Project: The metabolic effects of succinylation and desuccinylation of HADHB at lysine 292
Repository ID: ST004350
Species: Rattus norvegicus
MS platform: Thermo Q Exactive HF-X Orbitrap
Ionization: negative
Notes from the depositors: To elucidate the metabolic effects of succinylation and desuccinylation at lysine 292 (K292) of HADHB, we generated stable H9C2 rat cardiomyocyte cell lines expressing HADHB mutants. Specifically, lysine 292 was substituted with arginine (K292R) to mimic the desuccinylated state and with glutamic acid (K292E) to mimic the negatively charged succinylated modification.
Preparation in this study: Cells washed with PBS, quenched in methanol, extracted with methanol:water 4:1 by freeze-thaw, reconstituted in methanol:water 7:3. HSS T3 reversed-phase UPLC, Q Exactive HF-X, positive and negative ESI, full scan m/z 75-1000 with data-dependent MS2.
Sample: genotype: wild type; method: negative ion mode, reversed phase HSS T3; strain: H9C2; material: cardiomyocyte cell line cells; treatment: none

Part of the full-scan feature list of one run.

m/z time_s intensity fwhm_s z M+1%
532.9209 58 1.9e6 6 - -
530.9256 58 1.8e6 6 - -
128.0283 58 1.6e6 9 - -
219.0449 58 1.4e6 6 - -
415.0065 59 6.4e6 4 - -
266.0042 59 4.0e6 5 - -
243.9657 59 3.9e6 4 - -
477.0115 59 3.3e6 4 - -
417.0059 59 2.9e6 5 - -
166.0378 59 2.6e6 5 - -
258.0566 59 2.1e6 6 - -
154.0266 59 2.1e6 5 - -
287.9861 59 2.0e6 6 - -
276.8834 60 5.9e6 10 - -
448.7604 60 2.5e6 8 - -
354.8278 60 2.2e6 7 - -
224.8186 60 1.4e6 5 - -
112.8953 60 1.3e6 7 - -
480.1123 60 1.1e6 6 - -
160.0605 60 9.6e5 7 - -
197.0217 61 6.3e6 10 - -
248.8625 61 5.5e6 8 - -
250.8591 61 5.2e6 7 - -
390.8025 61 5.1e6 9 - -
392.8005 61 5.0e6 9 - -
136.9166 61 4.0e6 9 - -
170.9011 61 3.5e6 9 - -
252.9040 61 2.8e6 9 - -
450.7577 61 2.7e6 9 - -
286.8190 61 2.0e6 7 - -
348.8191 61 1.7e6 7 - -
394.7966 61 1.7e6 8 - -
199.0185 61 1.7e6 14 - -
172.8983 61 1.6e6 8 - -
404.7321 61 1.5e6 6 - -
138.9136 61 1.5e6 7 - -
172.8415 61 1.4e6 7 - -
282.7765 61 1.4e6 6 - -
166.8595 61 1.4e6 5 - -
168.8570 61 1.4e6 5 - -
193.8150 61 1.2e6 7 - -
152.8716 61 1.1e6 6 - -
96.9557 61 9.5e5 4 - -
332.7985 62 6.3e6 7 - -
135.0291 62 5.6e6 7 - -
420.1081 62 4.2e6 8 - -
216.8806 62 2.5e6 8 - -
78.9558 62 2.2e6 7 - -
288.8161 62 2.2e6 7 - -
128.9768 62 1.6e6 5 - -
334.7950 62 1.5e6 7 - -
336.8397 62 1.4e6 7 - -
530.6958 62 1.2e6 5 - -
506.6725 62 1.2e6 6 - -
350.8149 62 1.1e6 7 - -
406.7291 62 1.0e6 5 - -
129.0181 62 9.0e5 7 - -
346.7737 62 2.5e6 8 - -
468.7000 62 2.0e6 7 - -
201.8008 62 1.9e6 8 - -
452.7562 62 1.8e6 7 - -
472.7399 62 1.6e6 7 - -
414.7822 62 1.5e6 9 - -
228.8606 62 1.4e6 7 - -
290.8609 62 1.2e6 7 - -
388.7122 62 7.8e5 5 - -
105.0179 64 2.2e6 8 - -
150.0010 64 1.0e6 6 - -
229.0483 65 2.6e6 7 - -
252.8565 65 1.7e6 7 - -
508.7172 65 1.4e6 7 - -
231.0449 65 1.2e6 4 - -
476.7817 65 9.1e5 6 - -
570.7163 65 8.9e5 4 - -
130.0497 65 8.4e5 3 - -
110.9842 66 2.5e6 10 - -
283.0510 66 1.9e6 4 - -
116.0342 66 1.2e6 9 - -
312.8602 66 1.1e6 7 - -
416.8270 67 1.5e6 7 - -
510.7619 67 1.4e6 8 - -
259.0223 67 5.4e6 4 - -
554.8242 67 5.0e6 3 - -
156.9900 67 4.5e6 6 - -
240.9763 67 4.1e6 4 - -
252.4901 67 3.8e6 4 - -
153.8677 67 3.2e6 10 - -
210.0279 67 2.6e6 2 - -
80.9620 67 2.0e6 7 - -
256.8755 67 1.8e6 10 - -
281.0539 68 6.4e6 5 - -
402.0097 68 6.3e6 4 - -
190.0169 68 6.1e6 4 - -
187.0388 68 5.9e6 6 - -
246.0207 68 5.8e6 4 - -
184.0194 68 5.3e6 7 - -
386.0327 68 4.4e6 4 - -
412.8820 68 4.3e6 4 - -
168.9900 68 4.0e6 3 - -
273.0379 68 2.5e6 4 - -
